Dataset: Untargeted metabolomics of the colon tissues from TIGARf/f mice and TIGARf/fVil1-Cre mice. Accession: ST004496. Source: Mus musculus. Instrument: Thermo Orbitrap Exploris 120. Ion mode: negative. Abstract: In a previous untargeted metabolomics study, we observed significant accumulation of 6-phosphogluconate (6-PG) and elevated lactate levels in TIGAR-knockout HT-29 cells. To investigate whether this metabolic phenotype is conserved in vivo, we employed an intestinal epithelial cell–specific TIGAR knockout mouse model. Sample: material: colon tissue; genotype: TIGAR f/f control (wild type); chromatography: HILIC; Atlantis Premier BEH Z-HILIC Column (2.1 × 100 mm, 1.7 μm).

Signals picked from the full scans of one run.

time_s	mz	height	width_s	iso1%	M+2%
238	206.0105	4.4e5	3	-	-
238	131.0826	4.2e5	2	-	-
238	99.0452	3.6e5	7	-	-
238	79.9573	2.2e6	1	-	-
238	342.0261	1.0e6	2	8	7
238	298.0005	3.6e5	1	-	-
238	115.0037	2.3e6	1	-	-
238	126.0116	1.0e6	1	-	-
238	326.0528	7.6e5	1	-	-
238	208.9850	7.5e5	2	-	-
238	507.1501	5.2e5	1	14	-
238	139.0513	4.2e5	3	-	-
239	288.9745	6.0e5	5	-	-
239	105.0194	8.4e5	4	-	-
239	612.9190	5.6e5	2	-	-
239	596.9453	4.0e5	2	-	-
239	87.0088	1.2e6	4	-	-
239	99.0088	1.1e6	9	-	-
239	574.9632	7.5e5	3	-	-
240	300.0395	8.8e5	4	-	-
240	449.9482	4.6e5	2	-	-
240	333.0636	5.3e5	3	-	-
240	289.0372	3.4e5	2	-	-
240	117.0193	7.2e5	4	-	-
240	96.0203	4.4e5	4	-	-
240	163.0248	2.6e6	7	7	-
240	119.0350	4.8e5	7	-	-
241	335.0495	1.2e6	2	-	-
241	168.0181	1.2e6	3	-	-
241	73.0295	1.1e6	4	-	-
241	266.9463	7.4e5	2	-	-
241	270.0653	3.5e5	4	-	-
241	203.0866	1.7e6	3	-	-
241	411.9922	1.3e6	6	-	-
241	83.0251	4.4e5	3	-	-
241	332.0447	1.3e6	5	-	-
241	127.0066	6.3e5	4	-	-
241	166.0179	5.2e5	4	-	-
242	101.0244	2.0e6	7	-	-
242	293.0328	1.2e6	7	-	-
242	163.0612	3.5e5	4	-	-
242	191.0197	2.6e6	6	-	-
242	662.0218	7.5e5	5	-	-
242	521.0331	6.9e5	5	-	-
242	636.1754	5.3e5	3	-	-
243	787.0364	8.0e5	6	-	-
243	881.1518	3.4e5	3	-	-
243	537.0071	2.1e6	6	12	23
243	81.9531	9.4e5	3	-	-
243	789.0327	4.8e5	3	-	-
243	793.0911	4.0e5	5	-	-
243	507.1016	3.7e5	4	-	-
243	126.0116	3.6e6	6	-	-
243	112.0517	2.8e6	2	-	-
243	244.9395	1.0e6	3	-	-
243	226.9289	8.1e5	4	-	-
243	111.0088	5.6e5	5	-	-
243	183.0663	4.4e5	5	-	-
243	396.0057	3.9e5	6	-	-
243	749.0805	3.3e6	3	20	28
243	125.0045	2.3e6	5	-	-
243	999.1091	7.0e5	2	-	-
243	1005.1637	5.7e5	2	-	-
243	882.1463	5.1e5	2	-	-
243	147.0186	4.8e5	4	-	-
243	912.0507	4.8e5	3	-	-
243	94.9808	4.4e5	3	-	-
243	89.0374	4.2e5	4	-	-
243	72.9931	3.8e5	7	-	-
243	287.9814	3.5e5	9	-	-
244	630.1208	3.4e6	3	15	16
244	505.1060	2.9e6	4	17	-
244	624.0659	2.8e6	3	17	24
244	874.0951	2.3e6	2	22	27
244	203.0866	2.2e6	4	-	-
244	755.1354	2.0e6	3	22	27
244	118.0510	1.6e6	1	-	-
244	880.1498	1.5e6	3	-	-
244	380.0910	1.2e6	3	-	-
244	299.0216	1.1e6	2	-	-
244	106.9808	9.6e5	5	-	-
244	886.2047	8.7e5	2	23	-
244	771.0628	3.6e5	3	-	-
244	201.0710	1.3e6	7	25	26
244	81.9531	9.3e5	2	-	-
244	270.0290	7.9e5	3	-	-
244	80.9652	7.0e5	5	-	-
244	396.0182	4.4e5	6	-	-
244	250.0213	4.9e5	2	-	-
244	761.1902	4.8e5	3	-	-
244	511.1608	3.7e5	3	-	-
244	124.0050	2.1e6	1	-	-
244	87.0088	1.8e6	4	-	-
244	133.0142	6.9e5	7	-	-
245	75.0088	2.7e6	2	-	-
245	147.0299	2.3e6	2	6	-
245	130.0622	2.1e6	6	-	-
245	319.0479	5.9e5	2	-	-
245	272.0584	5.3e5	2	-	-
245	103.0037	3.4e6	2	-	-
245	129.0194	1.8e6	2	-	-
245	339.0735	7.3e5	1	-	-
245	292.0845	4.4e5	2	-	-
245	83.0138	3.5e5	8	-	-
246	75.0088	3.1e6	2	-	-
246	72.0091	1.2e6	1	-	-
246	574.9631	3.9e5	2	-	-
246	211.0394	3.5e5	2	-	-
246	307.0671	8.8e5	3	-	-
246	508.1287	8.4e5	2	-	-
246	142.9986	5.7e5	1	-	-
246	418.1826	3.9e5	3	-	-
246	119.9761	2.6e6	3	-	-
246	277.0588	1.1e6	4	-	-
246	364.0913	5.6e5	2	-	-
246	208.9849	1.6e6	1	-	-
246	312.0372	8.5e5	2	-	-
246	328.0110	3.4e5	1	-	-
247	201.0255	2.5e6	2	-	-
247	383.1138	2.4e6	2	12	-
247	72.0091	2.1e6	2	-	-
247	378.1036	1.3e6	2	16	-
247	282.0265	1.2e6	1	-	-
247	142.9986	1.2e6	1	-	-
247	168.9893	1.1e6	6	-	-
247	173.0091	9.8e5	2	-	-
247	211.0013	7.7e5	5	-	-
247	75.0281	5.5e5	3	-	-
247	250.0181	5.4e5	1	-	-
247	287.0764	4.8e5	1	-	-
247	548.1765	4.2e5	2	-	-
247	298.0005	4.1e5	1	-	-
247	224.9589	3.7e5	1	-	-
247	281.0215	1.9e6	2	-	-
247	156.9908	5.8e5	2	-	-
247	149.0455	5.6e5	1	-	-
247	306.0807	2.1e6	1	12	-
247	239.0772	8.6e5	1	-	-
247	114.0561	7.7e5	7	-	-
247	320.0963	7.4e5	2	-	-
247	83.0251	7.4e5	3	-	-
247	170.0434	6.1e5	1	-	-
247	220.0075	6.0e5	2	-	-
247	542.2202	5.9e5	1	-	-
247	116.0717	5.7e5	15	-	-
247	430.1563	3.8e5	1	-	-
247	304.0650	3.7e5	1	-	-
247	215.0649	1.3e6	1	-	-
247	230.0645	1.3e6	1	-	-
247	159.0023	5.7e5	1	-	-
247	277.0633	4.6e5	1	-	-
248	271.1024	3.6e6	1	9	-
248	423.0968	1.3e6	1	-	-
248	341.0936	1.0e6	1	-	-
248	119.0170	4.4e5	2	-	-
248	85.0043	4.4e5	2	-	-
248	521.0742	3.6e5	1	-	-
248	505.1001	1.4e6	1	12	-
248	587.1034	1.0e6	1	22	-
248	708.0465	8.3e5	1	-	-
248	626.0434	8.0e5	1	-	-
248	544.0403	5.6e5	1	-	-
248	462.0367	4.2e5	1	-	-
248	511.0568	3.9e5	1	-	-
248	282.0571	3.3e6	2	9	-
248	206.0104	2.3e6	3	-	-
248	402.9996	1.5e6	2	-	-
248	774.0754	3.0e6	2	24	-
248	452.0195	1.5e6	2	-	-
248	370.0161	1.4e6	2	-	-
248	856.0780	1.3e6	2	-	-
248	212.0652	9.3e5	1	-	-
248	288.0136	7.6e5	2	-	-
248	744.0648	7.3e5	6	-	-
248	252.0466	7.1e5	6	-	-
248	938.0811	6.9e5	2	-	-
248	458.0739	5.8e5	2	-	-
248	622.0805	5.4e5	3	-	-
248	540.0777	4.9e5	3	-	-
249	813.0154	2.2e6	4	31	-
249	616.0258	1.5e6	1	-	-
249	895.0180	1.4e6	3	-	-
249	498.0553	1.4e6	4	-	-
249	698.0281	1.0e6	3	-	-
249	266.9945	8.9e5	2	-	-
249	651.0101	5.3e5	2	-	-
249	307.9977	4.8e5	1	-	-
249	405.0959	4.4e5	2	-	-
249	170.0435	3.1e6	4	-	-
249	416.0523	1.8e6	2	-	-
249	447.0345	1.6e6	11	23	-
249	580.0588	1.3e6	4	-	-
249	334.0497	1.1e6	3	-	-
249	127.0012	1.1e6	2	-	-
249	662.0617	1.1e6	4	-	-
249	534.0229	1.1e6	2	-	-
249	171.0275	9.7e5	5	-	-
249	362.9812	7.3e5	5	-	-
249	209.0044	6.8e5	7	-	-
249	529.0377	5.9e5	2	-	-
249	862.0327	4.3e5	2	-	-
249	117.2581	3.7e5	1	-	-
249	1002.0485	3.3e6	3	-	-
249	291.0075	1.5e6	7	-	-
249	70.4491	1.2e6	2	-	-
249	455.0132	1.2e6	4	-	-
249	780.0315	1.1e6	2	-	-
249	348.9970	7.2e5	2	-	-
249	106.7838	6.5e5	5	-	-
249	417.0363	5.9e5	4	-	-
249	740.0026	4.6e5	2	-	-
249	137.7590	4.1e5	5	-	-
249	178.7610	4.1e5	2	-	-
250	88.5607	2.2e6	5	-	-
250	619.0193	1.2e6	5	-	-
250	977.0209	1.1e6	2	-	-
250	217.0330	1.0e6	4	-	-
250	986.0108	6.4e5	6	-	-
250	76.2561	5.3e5	2	-	-
250	611.0412	3.6e5	2	-	-
250	1002.5499	1.7e6	3	67	-
250	701.0221	1.7e6	1	-	-
250	537.0166	1.4e6	5	-	-
250	280.9786	1.2e6	3	-	-
250	97.6723	1.1e6	5	-	-
250	79.5607	1.0e6	5	-	-
250	826.0678	5.5e5	2	-	-
250	783.0251	5.4e5	4	-	-
250	96.7570	4.7e5	4	-	-
250	427.0184	4.6e5	3	-	-
250	704.0836	3.7e5	3	-	-
250	288.0082	3.6e5	2	-	-
250	201.0710	2.7e6	6	23	21
250	283.0285	1.7e6	14	-	-
250	335.0338	5.4e5	4	-	-
250	591.0247	4.1e5	4	-	-
250	961.5486	1.3e6	4	-	-
250	70.4491	1.1e6	4	-	-
250	973.0272	1.1e6	5	-	-
250	116.9725	8.6e5	4	-	-
250	891.0253	6.2e5	3	-	-
251	190.0155	3.0e6	1	-	-
251	373.0100	1.4e6	7	-	-
251	920.0457	1.2e6	3	-	-
251	509.0215	1.1e6	1	-	-
251	932.0266	9.0e5	3	-	-
251	1043.5517	8.6e5	4	177	-
251	1014.0294	7.8e5	4	-	-
251	608.9909	6.3e5	9	-	-
251	606.8944	6.0e5	7	-	-
251	212.0653	5.2e5	2	-	-
251	492.9900	6.7e5	11	-	-
251	444.9843	5.2e5	8	-	-
251	690.9936	4.9e5	6	-	-
251	821.0026	2.7e6	10	23	-
251	88.6722	3.7e5	6	-	-
251	124.0016	9.0e5	5	-	-
251	223.0273	8.9e5	7	-	-
251	973.5295	4.8e5	3	-	-
251	651.0096	4.4e5	2	-	-
252	903.0054	2.2e6	10	27	-
252	305.0121	1.4e6	5	-	-
252	574.9935	1.3e6	11	-	-
252	387.0098	1.3e6	6	-	-
252	551.0099	1.0e6	4	-	-
252	223.0128	7.8e5	4	-	-
252	1045.0547	4.0e5	2	-	-
252	985.0080	2.1e6	9	-	-
252	225.0242	1.7e6	7	-	-
252	387.0467	5.5e5	4	-	-
252	526.9873	4.5e5	6	-	-
252	305.0041	3.7e5	3	-	-
253	143.0212	3.2e6	8	-	-
253	738.9996	2.5e6	11	-	-
253	602.0369	6.2e5	2	-	-
253	733.0118	4.2e5	2	-	-
253	1010.0452	1.5e6	4	-	-
253	520.0228	7.6e5	3	-	-
253	308.0309	5.9e5	5	-	-
253	134.0472	4.6e5	1	-	-
253	82.0034	3.4e5	3	-	-
254	601.0342	2.8e6	4	-	-
254	192.0114	1.2e6	3	-	-
254	242.0340	5.2e5	3	-	-
254	705.9954	5.0e5	3	-	-
254	650.0317	4.7e5	3	-	-
254	438.0289	4.5e5	4	-	-
254	99.0064	3.8e5	9	-	-
254	241.0100	6.6e5	2	-	-
254	85.0043	4.8e5	3	-	-
254	928.0429	2.9e6	4	23	-
254	485.0230	2.6e6	2	17	-
254	403.0199	2.1e6	2	-	-
254	410.9868	9.2e5	8	-	-
254	321.0172	8.1e5	2	-	-
254	84.8935	4.8e5	3	-	-
254	1011.0471	4.8e5	3	-	-
254	952.0029	4.1e5	2	-	-
254	787.9979	4.0e5	4	-	-
254	862.0076	3.5e5	5	-	-
254	649.0294	3.0e6	2	-	-
254	79.4492	3.0e6	2	-	-
254	567.0264	2.9e6	3	27	-
254	731.0325	2.1e6	2	-	-
254	813.0357	1.6e6	2	27	-
254	698.0075	1.0e6	3	-	-
254	616.0050	1.0e6	2	-	-
254	895.0398	6.8e5	3	-	-
254	75.7820	6.3e5	4	-	-
254	780.0103	6.3e5	5	-	-
254	194.9641	6.3e5	2	-	-
254	192.9900	5.9e5	3	-	-
254	780.0311	5.7e5	5	-	-
254	255.0089	5.3e5	2	-	-
255	145.9655	2.5e6	4	-	-
255	656.9964	2.2e6	11	-	-
255	249.0527	1.3e6	4	-	-
255	650.0127	1.1e6	5	-	-
255	387.0420	1.0e6	2	-	-
255	602.0263	6.5e5	2	-	-
255	427.0183	6.1e5	7	-	-
255	119.9761	6.8e5	6	-	-
255	130.0622	3.8e5	2	-	-
256	485.0030	2.5e6	10	16	-
256	365.0311	1.3e6	12	-	-
256	534.0016	5.4e5	3	-	-
256	448.0364	4.1e5	4	-	-
256	472.0034	3.9e5	6	-	-
256	546.2527	3.5e5	3	-	-
256	181.0288	3.6e6	2	-	-
256	241.0929	3.5e6	4	15	-
256	225.9945	6.5e5	7	-	-
256	529.0378	6.1e5	5	-	-
256	101.0244	3.5e5	2	-	-
256	174.0408	5.7e5	6	-	-
256	551.0106	3.6e5	2	-	-
257	143.0218	1.7e6	3	-	-
257	636.0095	4.7e5	5	-	-
257	223.0276	3.7e5	5	-	-
257	657.9998	3.5e5	4	-	-
257	305.0134	8.0e5	4	-	-
257	568.0095	7.1e5	5	-	-
257	88.5608	4.9e5	2	-	-
257	611.0410	4.3e5	8	29	-
257	345.0149	6.8e5	7	-	-
257	1043.5525	3.9e5	1	-	-
257	423.1116	3.5e5	5	-	-
258	320.9969	8.0e5	8	-	-
258	836.9761	4.2e5	7	-	-
258	141.0205	1.0e6	2	-	-
258	141.0212	9.4e5	1	-	-
258	246.0417	4.6e5	5	-	-
259	112.0517	2.8e6	2	-	-
259	89.0244	2.8e6	2	-	-
259	341.1083	1.1e6	4	-	-
259	141.0133	8.7e5	2	-	-
259	672.9705	4.3e5	6	-	-
259	447.1381	3.8e5	4	-	-
259	168.9893	1.2e6	9	-	-
259	307.9976	5.8e5	10	-	-
259	390.0000	5.4e5	5	-	-
259	290.0882	3.9e5	5	-	-
259	365.1349	7.7e5	4	-	-
260	143.9914	1.5e6	8	-	-
260	754.9734	3.6e5	8	-	-
261	118.0510	2.8e6	1	-	-
261	112.0517	2.7e6	4	6	-
261	143.9914	1.3e6	2	-	-
261	74.0247	9.9e5	4	-	-
261	175.0724	5.4e5	3	-	-
261	164.0387	4.2e5	6	-	-
261	189.0881	3.5e5	4	-	-
261	146.9659	6.6e5	2	-	-
261	157.0618	3.9e5	3	-	-
261	233.1143	3.6e5	3	15	-
261	285.1068	4.2e5	4	-	-
262	142.0203	2.5e6	4	-	-
262	244.0802	4.2e5	4	-	-
262	89.0244	2.9e6	3	-	-
262	203.1037	1.5e6	4	10	-
262	119.0170	9.8e5	2	-	-
262	129.0196	8.5e5	2	-	-
262	101.0244	3.9e5	2	-	-
263	124.0074	1.7e6	2	-	-
263	165.0404	8.3e5	2	-	-
263	71.0138	5.3e5	2	-	-
263	119.0170	1.0e6	2	-	-
263	221.0307	9.7e5	3	-	-
263	85.0295	4.0e5	3	-	-
263	146.9660	1.2e6	3	-	-
263	83.0251	1.1e6	3	5	-
263	119.9761	8.2e5	6	-	-
263	147.0299	5.9e5	2	-	-
263	247.0548	5.0e5	4	9	-
263	85.0043	4.1e5	8	-	-
264	74.0247	2.7e6	1	-	-
264	124.0074	2.0e6	2	-	-
264	162.0772	1.8e6	4	9	10
264	203.0285	1.4e6	5	-	-
264	174.0408	9.5e5	3	-	-
